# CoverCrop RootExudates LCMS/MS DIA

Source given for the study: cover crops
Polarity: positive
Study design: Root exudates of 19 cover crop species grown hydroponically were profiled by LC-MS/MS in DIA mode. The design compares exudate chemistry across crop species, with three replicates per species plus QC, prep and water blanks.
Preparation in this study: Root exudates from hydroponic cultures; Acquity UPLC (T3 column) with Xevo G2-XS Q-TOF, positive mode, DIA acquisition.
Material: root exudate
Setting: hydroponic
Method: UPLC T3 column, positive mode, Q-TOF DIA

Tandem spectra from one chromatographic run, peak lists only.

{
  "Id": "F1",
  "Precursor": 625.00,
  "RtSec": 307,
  "x": [121.0286, 149.0235, 150.0270, 171.0054, 204.9808, 207.0654, 208.0685, 215.0531, 229.0476, 230.0511, 265.1077, 354.1886, 361.0233, 421.1107, 422.1136, 437.0773, 479.1530, 541.2257, 563.3771, 597.3455, 598.3491, 611.3242],
  "intensity": [18, 92, 8, 16, 6, 73, 9, 4, 100, 13, 8, 18, 4, 77, 16, 5, 7, 9, 7, 19, 5, 5]
}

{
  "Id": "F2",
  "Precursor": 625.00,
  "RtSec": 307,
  "x": [121.0287, 149.0235, 150.0270, 171.0054, 204.9812, 207.0656, 208.0688, 215.0530, 229.0477, 230.0510, 265.1079, 354.1890, 421.1107, 422.1138, 437.0771, 479.1532, 541.2256, 563.3779, 597.3458, 598.3492, 611.3243],
  "intensity": [20, 99, 8, 15, 8, 74, 9, 4, 100, 12, 10, 21, 78, 16, 5, 9, 11, 10, 30, 8, 5]
}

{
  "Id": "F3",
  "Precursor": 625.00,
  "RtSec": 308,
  "x": [121.0287, 149.0235, 150.0269, 167.0343, 171.0054, 204.9809, 207.0655, 208.0687, 229.0476, 230.0510, 265.1074, 278.1366, 305.1006, 354.1889, 393.2090, 421.1103, 422.1136, 437.0779, 479.1524, 541.2255, 542.2287, 563.3777, 597.3455, 598.3488, 611.3243],
  "intensity": [22, 100, 9, 4, 14, 9, 73, 9, 93, 11, 12, 5, 5, 22, 5, 75, 14, 5, 12, 16, 4, 11, 35, 9, 7]
}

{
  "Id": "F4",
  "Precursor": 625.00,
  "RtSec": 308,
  "x": [121.0285, 149.0235, 150.0269, 167.0340, 171.0055, 204.9808, 207.0654, 208.0688, 229.0475, 230.0510, 265.1072, 278.1367, 305.0998, 354.1889, 393.2095, 421.1104, 422.1134, 437.0775, 479.1520, 541.2255, 542.2288, 563.3778, 597.3453, 598.3492, 611.3245],
  "intensity": [21, 100, 8, 5, 13, 9, 70, 9, 86, 11, 12, 5, 6, 24, 6, 71, 13, 5, 14, 22, 6, 11, 29, 8, 8]
}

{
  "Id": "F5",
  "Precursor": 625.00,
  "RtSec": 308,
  "x": [121.0287, 149.0235, 150.0269, 167.0341, 171.0056, 175.0868, 189.0556, 204.9810, 207.0655, 208.0687, 229.0477, 230.0510, 265.1074, 278.1369, 305.1001, 354.1888, 355.1925, 393.2089, 421.1105, 422.1140, 437.0771, 479.1528, 541.2255, 542.2289, 563.3778, 597.3454, 598.3488, 611.3243],
  "intensity": [22, 100, 8, 5, 11, 5, 4, 9, 66, 8, 75, 9, 13, 6, 7, 26, 5, 7, 71, 13, 5, 20, 27, 6, 11, 20, 6, 8]
}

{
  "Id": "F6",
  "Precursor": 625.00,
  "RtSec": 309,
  "x": [121.0290, 149.0237, 150.0271, 171.0056, 175.0871, 189.0556, 204.9813, 207.0657, 208.0690, 229.0480, 230.0513, 257.1650, 265.1077, 278.1368, 305.1004, 354.1891, 363.0666, 393.2093, 421.1110, 422.1143, 450.2937, 479.1530, 480.1566, 541.2264, 542.2296, 563.3786, 597.3460, 611.3254],
  "intensity": [21, 100, 8, 8, 8, 5, 10, 61, 7, 56, 7, 5, 15, 5, 10, 29, 6, 6, 76, 14, 5, 26, 5, 24, 6, 10, 15, 9]
}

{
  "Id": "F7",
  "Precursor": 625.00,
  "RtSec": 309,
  "x": [121.0286, 148.0760, 149.0235, 150.0272, 175.0869, 189.0558, 204.9812, 207.0656, 208.0689, 229.0486, 257.1651, 265.1073, 305.0996, 354.1890, 355.1925, 363.0670, 381.1188, 421.1107, 422.1141, 428.2307, 437.0769, 450.2935, 479.1528, 480.1563, 541.2262, 563.3785, 597.3453, 611.3245],
  "intensity": [20, 6, 100, 8, 13, 6, 9, 55, 7, 37, 8, 17, 13, 30, 5, 8, 8, 92, 17, 6, 5, 8, 36, 8, 17, 10, 16, 10]
}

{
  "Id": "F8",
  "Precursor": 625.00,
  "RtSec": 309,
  "x": [121.0285, 148.0755, 149.0234, 150.0269, 160.0663, 175.0867, 189.0550, 204.9809, 207.0655, 229.0504, 257.1650, 263.2116, 265.1071, 305.0995, 354.1888, 363.0675, 381.1181, 393.1526, 421.1104, 422.1137, 450.2934, 479.1521, 480.1554, 541.2253, 563.3763, 589.3104, 597.3455, 611.3240],
  "intensity": [20, 9, 99, 8, 8, 21, 7, 8, 53, 24, 14, 9, 19, 16, 30, 9, 11, 7, 100, 18, 10, 46, 10, 10, 10, 7, 24, 12]
}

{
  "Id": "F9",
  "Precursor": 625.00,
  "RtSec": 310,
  "x": [121.0286, 148.0759, 149.0234, 157.0502, 160.0669, 175.0869, 189.0555, 207.0657, 229.0516, 257.1652, 263.2121, 265.1072, 305.0996, 354.1888, 363.0683, 381.1187, 393.1521, 421.1104, 422.1140, 450.2935, 479.1524, 480.1559, 497.2002, 563.3780, 589.3113, 597.3459, 598.3491, 611.3249],
  "intensity": [19, 13, 100, 9, 11, 31, 8, 54, 16, 21, 13, 25, 19, 32, 8, 10, 10, 91, 17, 9, 62, 13, 13, 13, 10, 40, 10, 16]
}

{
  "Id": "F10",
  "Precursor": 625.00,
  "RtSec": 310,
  "x": [112.1125, 121.0286, 148.0757, 149.0235, 157.0503, 160.0676, 175.0869, 207.0656, 229.0535, 257.1651, 263.2123, 265.1072, 305.0998, 349.1269, 354.1890, 365.1933, 381.1190, 393.1530, 421.1105, 422.1141, 479.1524, 480.1559, 497.1999, 563.3777, 589.3102, 597.3453, 598.3492, 611.3242],
  "intensity": [10, 22, 14, 100, 10, 13, 32, 55, 12, 21, 13, 33, 25, 11, 32, 10, 8, 12, 70, 12, 87, 18, 16, 14, 12, 63, 17, 20]
}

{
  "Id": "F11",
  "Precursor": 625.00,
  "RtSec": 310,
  "x": [112.1122, 121.0288, 149.0237, 150.0273, 157.0501, 160.0710, 175.0868, 189.0559, 204.9811, 207.0655, 226.1593, 229.0676, 257.1649, 265.1075, 278.1372, 305.1002, 349.1264, 354.1888, 393.1530, 421.1105, 425.2154, 479.1526, 480.1565, 497.2001, 589.3112, 597.3456, 598.3488, 611.3243],
  "intensity": [9, 22, 92, 7, 8, 8, 13, 7, 8, 52, 8, 7, 9, 41, 7, 25, 13, 22, 13, 36, 13, 100, 21, 9, 10, 74, 20, 21]
}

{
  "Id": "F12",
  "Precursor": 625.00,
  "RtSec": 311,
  "x": [112.1128, 121.0286, 149.0237, 150.0269, 157.0505, 175.0869, 189.0557, 204.9811, 207.0656, 208.0695, 214.0868, 226.1591, 229.0678, 265.1076, 266.1110, 296.1466, 305.1003, 349.1267, 354.1895, 393.1535, 421.1107, 425.2146, 479.1528, 480.1567, 589.3125, 597.3456, 598.3493, 611.3250],
  "intensity": [8, 21, 86, 7, 9, 6, 7, 9, 50, 6, 7, 8, 6, 45, 7, 8, 26, 14, 24, 14, 33, 14, 100, 21, 8, 56, 15, 20]
}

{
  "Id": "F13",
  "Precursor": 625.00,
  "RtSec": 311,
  "x": [112.1124, 121.0286, 149.0235, 150.0272, 157.0509, 189.0554, 204.9809, 207.0654, 208.0690, 214.0861, 226.1585, 238.1555, 265.1072, 266.1106, 273.0948, 296.1475, 305.0996, 349.1263, 354.1886, 393.1522, 421.1103, 422.1145, 425.2140, 479.1522, 480.1562, 597.3453, 598.3492, 611.3245],
  "intensity": [8, 21, 89, 7, 8, 8, 11, 56, 7, 10, 9, 7, 50, 8, 7, 10, 28, 15, 28, 14, 36, 7, 12, 100, 21, 35, 9, 18]
}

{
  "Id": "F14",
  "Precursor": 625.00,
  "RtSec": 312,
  "x": [112.1124, 121.0287, 149.0238, 150.0275, 157.0503, 189.0560, 204.9814, 207.0657, 208.0695, 214.0869, 226.1590, 238.1549, 265.1080, 266.1113, 273.0957, 278.1379, 296.1477, 305.1003, 349.1268, 354.1893, 393.1536, 421.1109, 422.1150, 425.2156, 479.1532, 480.1570, 597.3456, 611.3255],
  "intensity": [8, 20, 95, 8, 8, 10, 11, 63, 8, 12, 11, 8, 58, 9, 7, 7, 12, 28, 15, 31, 14, 45, 8, 8, 100, 21, 18, 16]
}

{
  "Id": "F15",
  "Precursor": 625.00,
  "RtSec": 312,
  "x": [112.1125, 117.0591, 121.0287, 149.0234, 150.0273, 157.0503, 167.0344, 189.0555, 204.9806, 207.0655, 208.0683, 214.0865, 226.1594, 238.1558, 265.1075, 266.1112, 278.1373, 296.1473, 305.1001, 349.1268, 354.1893, 393.1531, 421.1108, 422.1145, 479.1528, 480.1569, 597.3450, 611.3248],
  "intensity": [8, 11, 20, 97, 8, 10, 7, 12, 12, 70, 9, 14, 15, 9, 68, 11, 9, 12, 28, 14, 33, 14, 52, 10, 100, 20, 7, 12]
}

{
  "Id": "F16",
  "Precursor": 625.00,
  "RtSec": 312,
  "x": [112.1121, 117.0582, 121.0285, 149.0234, 150.0271, 157.0496, 167.0342, 189.0556, 204.9811, 207.0653, 208.0681, 214.0866, 226.1588, 238.1568, 265.1073, 266.1107, 278.1367, 289.1366, 296.1471, 305.0999, 349.1262, 354.1888, 393.1520, 421.1103, 422.1136, 479.1521, 480.1562, 611.3242],
  "intensity": [8, 15, 18, 100, 8, 8, 7, 13, 11, 75, 9, 11, 16, 10, 75, 11, 10, 14, 10, 28, 14, 27, 14, 54, 10, 96, 20, 10]
}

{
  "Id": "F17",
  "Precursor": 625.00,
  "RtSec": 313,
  "x": [112.1121, 117.0582, 121.0285, 128.0531, 129.0587, 149.0235, 150.0270, 157.0502, 189.0552, 204.9808, 207.0654, 208.0681, 226.1590, 238.1577, 265.1073, 266.1106, 278.1372, 289.1370, 305.1001, 349.1262, 354.1891, 393.1524, 421.1105, 422.1139, 451.1893, 479.1525, 480.1562, 611.3247],
  "intensity": [8, 21, 18, 9, 8, 98, 9, 9, 11, 10, 76, 9, 16, 9, 74, 11, 12, 25, 28, 15, 19, 15, 49, 9, 9, 100, 22, 8]
}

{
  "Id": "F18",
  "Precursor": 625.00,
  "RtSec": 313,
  "x": [117.0582, 121.0288, 128.0522, 129.0582, 130.0294, 148.0394, 149.0237, 157.0498, 189.0554, 204.9811, 207.0655, 208.0689, 226.1586, 238.1578, 265.1075, 266.1108, 278.1370, 289.1370, 305.1001, 349.1272, 354.1896, 393.1525, 421.1109, 451.1900, 479.1526, 480.1561, 531.1475, 563.3770],
  "intensity": [26, 18, 10, 8, 11, 8, 98, 9, 10, 11, 68, 9, 17, 9, 68, 11, 15, 39, 28, 12, 11, 15, 35, 13, 100, 21, 10, 10]
}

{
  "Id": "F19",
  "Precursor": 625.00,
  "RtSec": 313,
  "x": [102.0360, 117.0581, 121.0287, 128.0523, 129.0587, 130.0290, 148.0394, 149.0237, 157.0507, 204.9811, 207.0654, 226.1588, 265.1077, 266.1110, 270.1110, 278.1367, 289.1374, 290.1398, 305.1002, 331.2092, 349.1263, 393.1521, 421.1107, 451.1898, 479.1527, 480.1562, 531.1479, 563.3777],
  "intensity": [21, 27, 17, 11, 9, 32, 25, 100, 10, 10, 61, 16, 62, 9, 10, 16, 54, 9, 26, 10, 9, 14, 26, 19, 96, 20, 15, 12]
}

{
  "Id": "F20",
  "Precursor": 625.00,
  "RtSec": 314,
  "x": [55.0546, 65.0389, 83.0858, 90.0464, 102.0350, 117.0581, 121.0285, 129.0583, 130.0292, 148.0397, 149.0241, 171.0056, 207.0657, 226.1591, 265.1083, 270.1110, 278.1373, 289.1381, 290.1404, 292.0941, 305.1008, 331.2111, 393.1523, 421.1122, 451.1917, 479.1540, 480.1574, 531.1483],
  "intensity": [13, 12, 16, 10, 49, 25, 15, 9, 66, 49, 100, 13, 47, 13, 49, 20, 14, 57, 10, 10, 18, 10, 12, 18, 21, 76, 15, 16]
}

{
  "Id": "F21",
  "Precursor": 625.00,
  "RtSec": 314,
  "x": [102.0345, 117.0580, 121.0287, 128.0535, 130.0289, 148.0396, 149.0238, 150.0276, 171.0056, 207.0650, 226.1585, 265.1075, 270.1107, 278.1367, 289.1372, 290.1404, 292.0926, 305.1001, 331.2107, 393.1529, 421.1112, 451.1899, 479.1528, 480.1566, 531.1471, 533.1961, 553.1288, 563.3777],
  "intensity": [48, 14, 14, 8, 84, 58, 100, 8, 17, 43, 9, 43, 29, 9, 65, 13, 15, 10, 9, 10, 16, 24, 68, 14, 20, 9, 8, 8]
}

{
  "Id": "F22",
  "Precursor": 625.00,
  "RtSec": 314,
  "x": [102.0343, 117.0582, 121.0288, 130.0290, 131.0323, 148.0397, 149.0240, 150.0278, 171.0057, 207.0652, 226.1574, 229.0484, 263.2120, 265.1076, 270.1108, 289.1374, 290.1400, 292.0930, 331.2104, 393.1524, 421.1109, 450.2448, 451.1900, 479.1525, 480.1564, 531.1470, 533.1965, 563.3780],
  "intensity": [59, 7, 13, 100, 8, 71, 100, 8, 19, 37, 6, 7, 10, 38, 36, 49, 9, 18, 6, 8, 17, 8, 17, 58, 13, 14, 13, 7]
}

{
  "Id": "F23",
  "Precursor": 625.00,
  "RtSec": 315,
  "x": [102.0342, 121.0287, 130.0291, 131.0322, 148.0396, 149.0240, 150.0273, 171.0056, 207.0653, 226.1561, 229.0480, 263.2120, 265.1077, 270.1106, 271.1150, 286.0760, 289.1374, 292.0926, 393.1524, 421.1107, 450.2441, 451.1900, 479.1525, 480.1560, 531.1474, 533.1963, 563.3781, 585.2518],
  "intensity": [60, 11, 100, 9, 67, 87, 7, 18, 29, 5, 8, 10, 29, 32, 5, 5, 24, 17, 5, 16, 8, 9, 47, 10, 7, 13, 6, 7]
}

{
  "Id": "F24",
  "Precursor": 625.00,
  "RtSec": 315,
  "x": [83.0857, 102.0341, 103.0376, 121.0285, 130.0289, 131.0320, 148.0394, 149.0240, 150.0275, 171.0055, 207.0653, 226.1542, 229.0481, 263.2120, 265.1074, 270.1104, 271.1137, 286.0759, 289.1375, 292.0925, 331.2102, 393.1521, 421.1101, 450.2434, 479.1521, 480.1566, 533.1961, 585.2516],
  "intensity": [5, 63, 5, 10, 100, 9, 64, 81, 6, 18, 25, 5, 8, 12, 26, 32, 5, 5, 11, 17, 6, 5, 16, 6, 41, 9, 15, 8]
}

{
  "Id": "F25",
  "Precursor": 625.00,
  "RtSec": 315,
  "x": [75.0228, 83.0859, 102.0342, 103.0373, 121.0286, 130.0291, 131.0322, 148.0397, 149.0239, 150.0279, 171.0055, 181.1338, 207.0656, 226.1553, 229.0479, 263.2123, 265.1076, 270.1106, 271.1138, 286.0762, 289.1380, 292.0927, 331.2098, 421.1106, 479.1527, 480.1564, 533.1964, 585.2520],
  "intensity": [5, 4, 65, 4, 9, 100, 9, 62, 76, 6, 17, 4, 24, 5, 10, 13, 25, 30, 5, 5, 5, 17, 8, 17, 43, 9, 15, 11]
}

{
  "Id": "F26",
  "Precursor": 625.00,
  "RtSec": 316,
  "x": [75.0229, 83.0859, 102.0342, 121.0289, 130.0290, 131.0324, 148.0396, 149.0240, 150.0276, 157.0504, 171.0057, 181.1338, 207.0656, 226.1541, 229.0477, 263.2122, 265.1076, 270.1105, 271.1139, 286.0762, 292.0927, 331.2096, 393.1527, 421.1104, 479.1524, 480.1560, 533.1970, 585.2518],
  "intensity": [4, 5, 63, 10, 100, 9, 64, 86, 7, 5, 19, 5, 30, 6, 15, 16, 29, 31, 5, 5, 16, 12, 5, 21, 56, 12, 13, 14]
}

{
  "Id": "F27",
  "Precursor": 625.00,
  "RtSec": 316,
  "x": [83.0854, 102.0343, 121.0285, 130.0289, 131.0325, 148.0395, 149.0239, 150.0269, 157.0502, 171.0055, 207.0655, 215.0530, 226.1533, 229.0477, 263.2123, 265.1076, 266.1111, 270.1105, 292.0923, 331.2094, 393.1521, 421.1105, 422.1140, 479.1525, 480.1562, 533.1971, 585.2521, 586.2562],
  "intensity": [5, 53, 12, 91, 8, 62, 100, 8, 8, 18, 41, 5, 9, 25, 16, 40, 6, 26, 11, 18, 6, 29, 5, 86, 18, 9, 24, 7]
}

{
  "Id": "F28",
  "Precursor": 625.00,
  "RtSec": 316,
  "x": [102.0342, 121.0287, 130.0292, 148.0395, 149.0239, 150.0275, 157.0501, 171.0056, 187.0869, 207.0656, 208.0689, 215.0535, 226.1532, 229.0478, 263.2124, 265.1075, 266.1113, 270.1105, 331.2097, 375.1058, 385.1476, 393.1522, 421.1108, 422.1139, 479.1529, 480.1566, 585.2524, 586.2565],
  "intensity": [29, 10, 54, 38, 84, 7, 10, 11, 5, 44, 5, 6, 9, 28, 11, 42, 7, 13, 20, 5, 6, 6, 31, 6, 100, 22, 31, 8]
}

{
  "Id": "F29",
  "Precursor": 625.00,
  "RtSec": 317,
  "x": [102.0344, 121.0285, 130.0291, 148.0395, 149.0237, 150.0275, 157.0500, 171.0054, 179.0316, 187.0871, 207.0657, 208.0692, 215.0529, 226.1534, 229.0476, 263.2122, 265.1076, 266.1113, 331.2094, 375.1055, 385.1475, 393.1524, 421.1106, 422.1140, 479.1527, 480.1566, 585.2522, 586.2556],
  "intensity": [12, 8, 23, 18, 66, 5, 11, 7, 5, 5, 43, 5, 5, 8, 27, 6, 40, 6, 21, 5, 7, 6, 28, 5, 100, 22, 30, 8]
}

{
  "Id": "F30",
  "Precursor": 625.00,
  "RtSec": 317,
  "x": [102.0344, 121.0286, 130.0291, 148.0397, 149.0237, 157.0503, 171.0057, 179.0323, 207.0657, 208.0690, 215.0533, 226.1545, 229.0480, 265.1077, 266.1112, 331.2097, 375.1063, 385.1473, 393.1531, 421.1111, 422.1148, 460.1880, 479.1533, 480.1566, 481.1592, 495.1234, 585.2528, 586.2553],
  "intensity": [4, 7, 9, 7, 57, 11, 5, 5, 46, 5, 6, 7, 28, 40, 6, 24, 5, 9, 6, 26, 5, 6, 100, 22, 4, 4, 23, 6]
}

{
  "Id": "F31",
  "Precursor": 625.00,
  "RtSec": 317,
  "x": [112.1126, 121.0288, 149.0238, 150.0277, 157.0501, 171.0060, 179.0327, 207.0659, 208.0693, 215.0535, 226.1565, 229.0484, 238.1593, 265.1080, 266.1122, 331.2099, 332.2128, 363.1429, 375.1057, 385.1479, 393.1530, 421.1114, 422.1147, 460.1880, 479.1532, 480.1570, 481.1586, 585.2527],
  "intensity": [4, 6, 52, 4, 11, 4, 5, 44, 5, 5, 7, 27, 5, 38, 6, 30, 5, 6, 5, 9, 6, 25, 4, 9, 100, 22, 4, 13]
}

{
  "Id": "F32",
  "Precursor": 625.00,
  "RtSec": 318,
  "x": [112.1123, 117.0583, 121.0284, 149.0238, 157.0501, 179.0320, 207.0658, 208.0689, 215.0527, 226.1583, 229.0483, 238.1591, 265.1077, 266.1113, 331.2097, 332.2131, 363.1420, 375.1058, 385.1474, 393.1525, 421.1108, 460.1874, 479.1531, 480.1565, 481.1582, 541.2272, 585.2527],
  "intensity": [4, 5, 6, 47, 12, 5, 42, 5, 5, 7, 25, 6, 36, 6, 35, 6, 7, 5, 6, 5, 22, 13, 100, 21, 4, 4, 5]
}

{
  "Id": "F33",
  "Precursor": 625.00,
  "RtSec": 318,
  "x": [112.1128, 117.0587, 121.0281, 149.0237, 157.0500, 179.0320, 207.0657, 208.0688, 215.0532, 226.1592, 229.0484, 238.1589, 265.1075, 266.1114, 331.2096, 332.2132, 363.1417, 375.1053, 393.1533, 421.1109, 460.1873, 461.1902, 479.1530, 480.1567, 481.1586, 495.1248, 541.2260],
  "intensity": [4, 7, 6, 46, 13, 5, 42, 5, 5, 6, 22, 6, 36, 5, 36, 6, 10, 5, 5, 20, 18, 5, 100, 22, 4, 5, 6]
}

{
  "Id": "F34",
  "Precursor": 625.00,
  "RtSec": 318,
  "x": [117.0584, 121.0284, 149.0237, 157.0500, 179.0320, 207.0654, 208.0688, 215.0528, 226.1590, 229.0485, 238.1589, 265.1074, 266.1110, 331.2093, 332.2128, 363.1415, 375.1050, 421.1105, 460.1869, 461.1899, 479.1527, 480.1563, 481.1580, 495.1239, 541.2263, 563.3776],
  "intensity": [7, 5, 41, 13, 6, 38, 5, 5, 6, 17, 6, 35, 5, 31, 5, 11, 5, 15, 21, 6, 100, 22, 4, 4, 6, 4]
}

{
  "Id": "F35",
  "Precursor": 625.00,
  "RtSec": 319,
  "x": [117.0583, 149.0237, 157.0499, 179.0320, 207.0658, 215.0531, 226.1591, 229.0494, 238.1595, 265.1077, 266.1107, 331.2098, 332.2133, 363.1422, 375.1053, 421.1110, 460.1873, 461.1911, 479.1533, 480.1568, 481.1585, 495.1239, 541.2258, 563.3788],
  "intensity": [7, 36, 13, 6, 35, 5, 5, 12, 6, 34, 5, 26, 4, 11, 6, 11, 19, 5, 100, 23, 4, 4, 4, 5]
}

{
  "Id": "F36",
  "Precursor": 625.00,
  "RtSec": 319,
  "x": [117.0587, 149.0239, 157.0500, 179.0323, 207.0658, 215.0529, 226.1590, 229.0510, 238.1591, 265.1078, 266.1115, 331.2099, 363.1428, 375.1060, 421.1116, 460.1877, 479.1535, 480.1570, 481.1582, 495.1250, 563.3785],
  "intensity": [5, 31, 13, 6, 30, 4, 5, 7, 5, 33, 5, 24, 9, 6, 7, 13, 100, 23, 4, 4, 5]
}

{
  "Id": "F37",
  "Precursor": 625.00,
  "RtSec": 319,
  "x": [117.0589, 149.0238, 157.0501, 179.0321, 207.0658, 215.0534, 226.1593, 229.0527, 238.1592, 265.1078, 266.1111, 331.2097, 332.2133, 363.1420, 375.1053, 421.1111, 460.1867, 472.2559, 479.1531, 480.1564, 481.1592, 495.1249, 563.3779],
  "intensity": [4, 29, 13, 5, 30, 5, 8, 5, 5, 32, 5, 28, 5, 8, 6, 6, 8, 5, 100, 22, 5, 4, 6]
}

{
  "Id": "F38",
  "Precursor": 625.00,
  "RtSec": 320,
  "x": [112.1124, 114.0920, 149.0240, 157.0503, 179.0322, 207.0659, 215.0536, 215.0921, 226.1593, 229.0605, 238.1592, 265.1082, 266.1115, 331.2097, 332.2130, 363.1428, 375.1059, 393.1530, 421.1120, 443.1539, 460.1874, 469.2431, 472.2570, 472.7582, 479.1533, 480.1570, 563.3788],
  "intensity": [5, 5, 29, 12, 6, 31, 5, 4, 12, 5, 5, 33, 5, 35, 6, 7, 5, 5, 5, 5, 4, 7, 10, 4, 100, 21, 8]
}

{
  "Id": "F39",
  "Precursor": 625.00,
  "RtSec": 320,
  "x": [112.1124, 114.0919, 133.0867, 149.0238, 157.0505, 176.0174, 179.0326, 207.0660, 215.0532, 226.1596, 238.1586, 265.1080, 266.1116, 305.1001, 329.1944, 331.2097, 332.2129, 363.1429, 375.1061, 393.1531, 443.1537, 469.2427, 472.2573, 472.7588, 479.1534, 480.1571, 563.3781, 595.1650],
  "intensity": [5, 5, 4, 29, 12, 4, 5, 32, 4, 14, 5, 32, 5, 4, 5, 36, 5, 8, 5, 6, 6, 11, 18, 8, 100, 21, 8, 5]
}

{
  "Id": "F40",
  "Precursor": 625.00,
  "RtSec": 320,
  "x": [112.1122, 114.0919, 133.0872, 149.0239, 157.0501, 176.0172, 179.0324, 207.0658, 215.0529, 215.0912, 226.1593, 238.1590, 265.1078, 266.1107, 305.0996, 329.1945, 331.2094, 363.1426, 375.1057, 393.1533, 443.1534, 469.2423, 472.2565, 472.7591, 479.1527, 480.1567, 563.3782, 595.1647],
  "intensity": [6, 5, 5, 29, 12, 5, 6, 33, 5, 5, 14, 6, 33, 5, 5, 5, 29, 9, 5, 5, 7, 12, 23, 10, 100, 21, 7, 5]
}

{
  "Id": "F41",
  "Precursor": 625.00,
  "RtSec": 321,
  "x": [112.1123, 114.0920, 149.0238, 157.0501, 179.0323, 207.0659, 215.0532, 215.0915, 226.1591, 229.0647, 238.1589, 265.1078, 266.1116, 305.0998, 329.1933, 331.2092, 363.1426, 375.1064, 443.1535, 469.2425, 472.2566, 472.7585, 479.1528, 480.1566, 481.1591, 595.1633],
  "intensity": [6, 4, 28, 11, 5, 32, 5, 5, 9, 5, 5, 29, 5, 5, 5, 18, 11, 5, 7, 8, 17, 6, 100, 21, 4, 5]
}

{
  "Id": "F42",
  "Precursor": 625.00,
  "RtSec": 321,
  "x": [112.1124, 149.0236, 157.0501, 179.0318, 189.1382, 207.0655, 215.0530, 215.0909, 226.1589, 238.1599, 265.1076, 266.1109, 305.0996, 331.2096, 363.1424, 375.1058, 443.1526, 469.2422, 472.2563, 479.1531, 480.1568, 595.1648],
  "intensity": [5, 27, 11, 6, 4, 32, 5, 4, 6, 6, 27, 4, 5, 13, 10, 5, 6, 4, 8, 100, 21, 5]
}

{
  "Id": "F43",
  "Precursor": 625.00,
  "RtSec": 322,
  "x": [112.1125, 116.0506, 117.0584, 149.0237, 157.0504, 179.0318, 189.1382, 207.0659, 208.0689, 215.0535, 215.0914, 226.1593, 229.0598, 238.1595, 265.1079, 305.1000, 331.2095, 363.1427, 375.1068, 443.1541, 479.1534, 480.1568, 595.1645],
  "intensity": [5, 4, 9, 26, 11, 5, 4, 34, 4, 5, 4, 5, 7, 6, 26, 5, 10, 8, 5, 6, 100, 20, 5]
}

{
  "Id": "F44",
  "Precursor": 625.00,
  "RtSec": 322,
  "x": [89.0390, 104.0498, 112.1124, 116.0501, 117.0576, 149.0237, 157.0504, 179.0325, 207.0659, 208.0680, 215.0528, 226.1591, 229.0654, 238.1594, 247.0595, 265.1078, 273.0952, 305.1010, 331.2097, 363.1421, 375.1056, 405.1167, 421.1105, 443.1536, 479.1530, 480.1567, 563.3781, 595.1644],
  "intensity": [7, 8, 5, 9, 18, 29, 11, 5, 36, 5, 5, 7, 5, 8, 5, 27, 4, 5, 8, 6, 4, 5, 4, 6, 100, 21, 6, 7]
}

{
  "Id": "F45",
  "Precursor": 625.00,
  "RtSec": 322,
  "x": [89.0389, 90.0461, 91.0541, 104.0499, 105.0577, 112.1126, 116.0500, 117.0577, 132.0447, 133.0525, 149.0237, 157.0499, 160.0652, 175.0869, 207.0658, 208.0681, 226.1588, 238.1592, 247.0586, 257.1657, 265.1078, 331.2095, 405.1161, 443.1541, 479.1531, 480.1571, 563.3784, 595.1641],
  "intensity": [12, 7, 6, 14, 7, 6, 17, 32, 7, 7, 31, 9, 14, 10, 41, 6, 12, 11, 6, 12, 30, 6, 7, 6, 100, 21, 7, 10]
}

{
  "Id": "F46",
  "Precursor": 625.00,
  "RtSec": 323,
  "x": [89.0390, 90.0464, 91.0541, 104.0498, 105.0582, 116.0498, 117.0576, 132.0445, 133.0529, 148.0760, 149.0236, 157.0499, 159.0318, 160.0638, 161.0666, 175.0869, 207.0658, 226.1590, 229.0524, 238.1590, 242.1411, 257.1653, 258.1682, 265.1078, 405.1164, 479.1528, 480.1566, 595.1642],
  "intensity": [20, 11, 10, 25, 14, 27, 51, 10, 17, 10, 33, 11, 8, 77, 9, 58, 48, 19, 8, 11, 9, 83, 15, 37, 10, 100, 21, 14]
}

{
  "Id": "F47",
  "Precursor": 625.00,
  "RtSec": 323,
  "x": [89.0388, 90.0462, 91.0540, 104.0499, 105.0578, 116.0499, 117.0577, 132.0446, 133.0525, 146.0607, 148.0761, 149.0237, 157.0504, 160.0635, 161.0662, 175.0869, 176.0900, 207.0658, 226.1592, 242.1417, 257.1657, 258.1689, 265.1077, 430.1836, 479.1528, 480.1570, 595.1639],
  "intensity": [11, 6, 5, 15, 9, 14, 26, 5, 13, 6, 11, 14, 4, 96, 11, 78, 9, 20, 8, 12, 100, 21, 16, 5, 41, 9, 7]
}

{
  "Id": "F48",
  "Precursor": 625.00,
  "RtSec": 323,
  "x": [89.0389, 90.0461, 104.0499, 105.0582, 116.0501, 117.0578, 133.0526, 141.0455, 146.0605, 148.0763, 149.0238, 159.0562, 160.0639, 160.1917, 161.0665, 175.0872, 176.0902, 207.0657, 226.1593, 242.1419, 257.1652, 258.1693, 265.1077, 430.1837, 479.1533, 480.1574, 595.1644],
  "intensity": [7, 4, 11, 8, 9, 17, 13, 4, 7, 12, 9, 4, 100, 4, 13, 89, 11, 12, 5, 15, 90, 14, 11, 4, 24, 5, 4]
}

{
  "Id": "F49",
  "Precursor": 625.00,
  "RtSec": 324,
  "x": [104.0499, 105.0580, 116.0500, 117.0577, 133.0525, 146.0604, 148.0760, 149.0237, 159.0553, 160.0635, 161.0654, 175.0870, 176.0904, 207.0656, 242.1419, 257.1658, 258.1692, 265.1076, 479.1529],
  "intensity": [7, 6, 5, 9, 10, 6, 11, 5, 4, 96, 7, 69, 7, 7, 14, 100, 17, 7, 13]
}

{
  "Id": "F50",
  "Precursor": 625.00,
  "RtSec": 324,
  "x": [104.0499, 105.0581, 117.0579, 133.0526, 141.0454, 146.0604, 148.0760, 159.0559, 160.0638, 161.0666, 175.0869, 176.0913, 207.0658, 242.1418, 257.1654, 258.1690, 265.1077, 479.1529],
  "intensity": [5, 5, 5, 10, 4, 6, 11, 5, 99, 8, 68, 7, 4, 14, 100, 18, 5, 8]
}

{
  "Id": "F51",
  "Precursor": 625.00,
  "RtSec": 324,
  "x": [133.0524, 146.0603, 148.0759, 160.0635, 161.0665, 175.0872, 176.0905, 242.1417, 257.1657, 258.1688],
  "intensity": [8, 5, 9, 91, 7, 68, 6, 12, 100, 18]
}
